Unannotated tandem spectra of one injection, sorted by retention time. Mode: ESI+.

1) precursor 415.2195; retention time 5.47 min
productMz:133.0860 | i:4
productMz:144.0791 | i:3
productMz:149.0219 | i:2
productMz:185.1195 | i:3
productMz:272.0723 | i:3
productMz:334.1909 | i:4
productMz:349.1547 | i:5
productMz:376.2021 | i:10
productMz:377.1873 | i:5
productMz:394.2130 | i:100
productMz:395.2155 | i:32
productMz:396.2180 | i:4
productMz:412.2241 | i:11
productMz:413.2260 | i:5

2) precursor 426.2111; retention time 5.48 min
productMz:99.0439 | i:3
productMz:102.0655 | i:5
productMz:110.0956 | i:4
productMz:111.0418 | i:4
productMz:129.1033 | i:3
productMz:133.0857 | i:11
productMz:136.0746 | i:4
productMz:150.1020 | i:5
productMz:155.0711 | i:3
productMz:167.0802 | i:4
productMz:177.1129 | i:5
productMz:178.0866 | i:4
productMz:186.1285 | i:20
productMz:187.1301 | i:3
productMz:188.1043 | i:3
productMz:192.1151 | i:3
productMz:196.1082 | i:95
productMz:197.1096 | i:7
productMz:199.0529 | i:5
productMz:199.0982 | i:3
productMz:204.1129 | i:9
productMz:213.1377 | i:8
productMz:216.1025 | i:13
productMz:294.1554 | i:3
productMz:296.1472 | i:3
productMz:381.2274 | i:13
productMz:382.2277 | i:4
productMz:383.2061 | i:4
productMz:384.2120 | i:4
productMz:386.2230 | i:5
productMz:387.2532 | i:3
productMz:412.1990 | i:3
productMz:423.2066 | i:11
productMz:423.2393 | i:3
productMz:424.2242 | i:10
productMz:426.2154 | i:100

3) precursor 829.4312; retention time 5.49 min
productMz:99.0454 | i:2
productMz:126.0894 | i:2
productMz:133.0856 | i:6
productMz:147.0761 | i:2
productMz:155.0680 | i:2
productMz:168.0650 | i:3
productMz:177.1127 | i:3
productMz:211.1079 | i:2
productMz:211.1412 | i:2
productMz:213.1234 | i:2
productMz:214.0848 | i:2
productMz:216.1017 | i:2
productMz:230.1144 | i:2
productMz:241.1214 | i:2
productMz:281.1064 | i:2
productMz:321.1888 | i:2
productMz:342.0551 | i:2
productMz:342.1313 | i:2
productMz:347.1037 | i:2
productMz:360.0712 | i:2
productMz:379.1635 | i:2
productMz:394.2120 | i:2
productMz:401.1627 | i:5
productMz:455.1081 | i:2
productMz:467.1919 | i:2
productMz:472.2365 | i:20
productMz:473.2410 | i:5
productMz:477.2551 | i:2
productMz:488.2133 | i:2
productMz:617.3942 | i:2
productMz:633.8365 | i:2
productMz:638.3009 | i:2
productMz:712.3598 | i:2
productMz:762.3622 | i:2
productMz:825.4727 | i:2
productMz:829.4346 | i:100

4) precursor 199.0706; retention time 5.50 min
productMz:95.0594 | i:69
productMz:98.0598 | i:20
productMz:100.0735 | i:8
productMz:103.0532 | i:19
productMz:105.0328 | i:16
productMz:105.0691 | i:13
productMz:109.0741 | i:16
productMz:110.9375 | i:9
productMz:115.0547 | i:16
productMz:116.0598 | i:11
productMz:117.0579 | i:9
productMz:120.0783 | i:16
productMz:124.1110 | i:11
productMz:128.0610 | i:27
productMz:129.0474 | i:9
productMz:129.0685 | i:25
productMz:130.0648 | i:100
productMz:134.0965 | i:10
productMz:135.1006 | i:12
productMz:144.0791 | i:9
productMz:149.0589 | i:9
productMz:149.1058 | i:10
productMz:153.0644 | i:8
productMz:154.0692 | i:15
productMz:155.0693 | i:12
productMz:156.0797 | i:44
productMz:157.0815 | i:10
productMz:158.0991 | i:10
productMz:159.0942 | i:11
productMz:165.0701 | i:16
productMz:168.0818 | i:13
productMz:169.0855 | i:14
productMz:170.0986 | i:11
productMz:171.0919 | i:8
productMz:178.1238 | i:15
productMz:195.1862 | i:10

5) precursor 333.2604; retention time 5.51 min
productMz:105.0324 | i:7
productMz:117.0692 | i:4
productMz:129.0687 | i:9
productMz:130.0667 | i:5
productMz:143.0733 | i:5
productMz:156.0804 | i:54
productMz:157.0838 | i:6
productMz:167.0858 | i:7
productMz:168.0828 | i:5
productMz:172.1122 | i:4
productMz:182.0971 | i:7
productMz:183.1044 | i:10
productMz:184.1127 | i:50
productMz:185.1145 | i:9
productMz:193.0978 | i:13
productMz:196.1124 | i:10
productMz:216.1057 | i:5
productMz:224.1074 | i:28
productMz:225.1096 | i:7
productMz:227.1192 | i:5
productMz:242.1177 | i:37
productMz:243.1204 | i:7
productMz:244.1311 | i:4
productMz:252.1385 | i:98
productMz:253.1415 | i:21
productMz:269.1653 | i:21
productMz:270.1488 | i:100
productMz:271.1529 | i:26
productMz:272.1067 | i:13
productMz:273.1389 | i:12
productMz:274.1552 | i:6
productMz:275.1174 | i:6
productMz:287.1750 | i:32
productMz:288.1782 | i:10
productMz:316.1327 | i:11
productMz:331.2015 | i:11

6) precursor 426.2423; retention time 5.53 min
productMz:99.0431 | i:24
productMz:100.0505 | i:10
productMz:102.0663 | i:5
productMz:111.0432 | i:25
productMz:117.0893 | i:5
productMz:122.0638 | i:18
productMz:124.0794 | i:5
productMz:125.0597 | i:6
productMz:129.0549 | i:11
productMz:131.0697 | i:6
productMz:133.0858 | i:100
productMz:134.0882 | i:8
productMz:137.0583 | i:4
productMz:144.0777 | i:33
productMz:155.0699 | i:13
productMz:166.0908 | i:19
productMz:173.0811 | i:10
productMz:175.0966 | i:10
productMz:177.1122 | i:28
productMz:186.1286 | i:5
productMz:188.1030 | i:5
productMz:195.1228 | i:5
productMz:196.1081 | i:25
productMz:197.1105 | i:8
productMz:210.1181 | i:4
productMz:219.1226 | i:12
productMz:221.1385 | i:8
productMz:241.1365 | i:12
productMz:261.1346 | i:5
productMz:263.1491 | i:11
productMz:285.1643 | i:6
productMz:293.2016 | i:6
productMz:305.1596 | i:5
productMz:361.1909 | i:7
productMz:387.2061 | i:8
productMz:424.2245 | i:5

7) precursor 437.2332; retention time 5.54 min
productMz:99.0430 | i:35
productMz:111.0432 | i:19
productMz:112.0859 | i:12
productMz:122.0628 | i:10
productMz:128.0706 | i:10
productMz:129.0539 | i:10
productMz:130.0630 | i:10
productMz:131.0706 | i:11
productMz:132.1010 | i:12
productMz:133.0853 | i:100
productMz:144.0778 | i:14
productMz:155.0698 | i:12
productMz:160.1113 | i:14
productMz:166.0903 | i:11
productMz:177.1113 | i:21
productMz:185.1275 | i:12
productMz:188.1054 | i:8
productMz:208.1008 | i:12
productMz:217.1068 | i:9
productMz:221.1382 | i:11
productMz:226.1212 | i:8
productMz:230.1138 | i:11
productMz:252.1273 | i:16
productMz:263.1496 | i:14
productMz:274.1402 | i:15
productMz:296.1518 | i:12
productMz:305.1602 | i:9
productMz:313.1555 | i:27
productMz:331.1754 | i:8
productMz:349.1815 | i:18
productMz:391.1943 | i:17
productMz:393.2112 | i:12
productMz:433.2091 | i:9
productMz:435.2174 | i:15
productMz:435.2982 | i:11
productMz:437.2364 | i:36

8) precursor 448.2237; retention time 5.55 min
productMz:99.0423 | i:2
productMz:111.0425 | i:2
productMz:128.1426 | i:3
productMz:133.0858 | i:4
productMz:174.0872 | i:5
productMz:179.1192 | i:2
productMz:186.0889 | i:1
productMz:186.1265 | i:1
productMz:188.1640 | i:5
productMz:208.1004 | i:2
productMz:226.1231 | i:2
productMz:230.1166 | i:3
productMz:239.1197 | i:2
productMz:250.1582 | i:2
productMz:252.1279 | i:3
productMz:256.1450 | i:29
productMz:257.1481 | i:4
productMz:258.1324 | i:1
productMz:274.1411 | i:1
productMz:296.1532 | i:2
productMz:305.1554 | i:1
productMz:387.2413 | i:1
productMz:401.1937 | i:1
productMz:402.2889 | i:2
productMz:403.2140 | i:2
productMz:404.2342 | i:3
productMz:405.2480 | i:1
productMz:406.2276 | i:1
productMz:432.2242 | i:1
productMz:437.2399 | i:3
productMz:445.2182 | i:3
productMz:445.7219 | i:2
productMz:446.1773 | i:2
productMz:446.2090 | i:1
productMz:446.2445 | i:1
productMz:448.2283 | i:100

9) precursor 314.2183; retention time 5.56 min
productMz:105.0320 | i:17
productMz:105.0692 | i:16
productMz:108.0796 | i:31
productMz:110.0955 | i:51
productMz:121.0281 | i:25
productMz:129.0705 | i:19
productMz:130.0641 | i:18
productMz:134.0962 | i:10
productMz:135.0260 | i:10
productMz:135.0928 | i:12
productMz:144.0451 | i:12
productMz:147.0818 | i:10
productMz:149.1059 | i:10
productMz:154.0862 | i:42
productMz:156.0803 | i:20
productMz:164.1067 | i:23
productMz:170.0964 | i:14
productMz:175.1225 | i:13
productMz:176.1186 | i:22
productMz:182.0960 | i:15
productMz:184.1122 | i:22
productMz:190.1254 | i:12
productMz:199.1203 | i:10
productMz:210.1285 | i:15
productMz:211.1228 | i:12
productMz:216.1380 | i:12
productMz:221.1525 | i:18
productMz:224.1437 | i:14
productMz:225.1390 | i:23
productMz:226.1474 | i:12
productMz:241.1580 | i:16
productMz:252.1499 | i:24
productMz:253.1319 | i:12
productMz:267.1844 | i:23
productMz:312.2071 | i:100
productMz:314.2173 | i:11

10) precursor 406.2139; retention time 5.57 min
productMz:102.0667 | i:46
productMz:111.0715 | i:6
productMz:124.0800 | i:30
productMz:128.0702 | i:12
productMz:131.0517 | i:3
productMz:131.0696 | i:3
productMz:133.0853 | i:100
productMz:134.0885 | i:7
productMz:146.0934 | i:15
productMz:155.0986 | i:25
productMz:168.1063 | i:2
productMz:177.1120 | i:34
productMz:199.1251 | i:8
productMz:200.1062 | i:3
productMz:212.1298 | i:4
productMz:216.1010 | i:2
productMz:221.1370 | i:7
productMz:276.1599 | i:5
productMz:278.1250 | i:17
productMz:313.1534 | i:2
productMz:389.1966 | i:2
productMz:406.2182 | i:7

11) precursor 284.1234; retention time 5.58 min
productMz:100.0743 | i:26
productMz:101.0588 | i:50
productMz:105.0686 | i:20
productMz:107.0480 | i:27
productMz:109.0749 | i:16
productMz:114.0900 | i:100
productMz:115.0532 | i:17
productMz:121.0774 | i:18
productMz:128.1064 | i:35
productMz:129.0691 | i:17
productMz:130.0649 | i:29
productMz:131.0492 | i:18
productMz:135.0902 | i:21
productMz:136.0985 | i:18
productMz:144.0432 | i:15
productMz:147.0906 | i:20
productMz:156.0807 | i:29
productMz:167.0851 | i:16
productMz:170.0943 | i:18
productMz:177.1034 | i:22
productMz:181.0887 | i:15
productMz:184.1120 | i:20
productMz:191.0863 | i:25
productMz:192.0942 | i:27
productMz:193.0969 | i:50
productMz:203.0842 | i:17
productMz:208.1124 | i:23
productMz:213.1367 | i:19
productMz:220.0877 | i:41
productMz:221.0917 | i:46
productMz:222.0950 | i:16
productMz:225.1384 | i:19
productMz:227.1547 | i:32
productMz:238.1231 | i:24
productMz:255.1499 | i:19
productMz:282.1608 | i:44

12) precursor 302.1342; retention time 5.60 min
productMz:105.0691 | i:28
productMz:109.0754 | i:36
productMz:115.0543 | i:22
productMz:117.0688 | i:20
productMz:121.0277 | i:51
productMz:131.0498 | i:20
productMz:135.0554 | i:54
productMz:143.0839 | i:22
productMz:144.0435 | i:57
productMz:153.0667 | i:20
productMz:161.1075 | i:30
productMz:168.0811 | i:21
productMz:170.0962 | i:28
productMz:173.0841 | i:34
productMz:174.0911 | i:26
productMz:180.0813 | i:29
productMz:182.0966 | i:32
productMz:183.0595 | i:50
productMz:198.1272 | i:23
productMz:210.1270 | i:21
productMz:225.1154 | i:19
productMz:226.1225 | i:70
productMz:228.1377 | i:42
productMz:230.1528 | i:64
productMz:238.1233 | i:100
productMz:239.1292 | i:29
productMz:240.1384 | i:36
productMz:254.1885 | i:23
productMz:260.1433 | i:100
productMz:261.1458 | i:22
productMz:266.1170 | i:19
productMz:281.2011 | i:36
productMz:282.1858 | i:82
productMz:283.1875 | i:19
productMz:284.1271 | i:20
productMz:299.2114 | i:41

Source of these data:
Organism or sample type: Photorhabdus or Xenorhabdus
MS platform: impact
Study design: A screen of 114 Photorhabdus and Xenorhabdus strains from Thailand, each extracted with methanol after growth in two different media. The aim is to profile the secondary metabolites of the strains.
Preparation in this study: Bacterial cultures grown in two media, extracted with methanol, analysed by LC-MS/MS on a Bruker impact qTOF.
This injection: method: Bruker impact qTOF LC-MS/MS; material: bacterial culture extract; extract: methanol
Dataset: PhotoXeno Thai screen
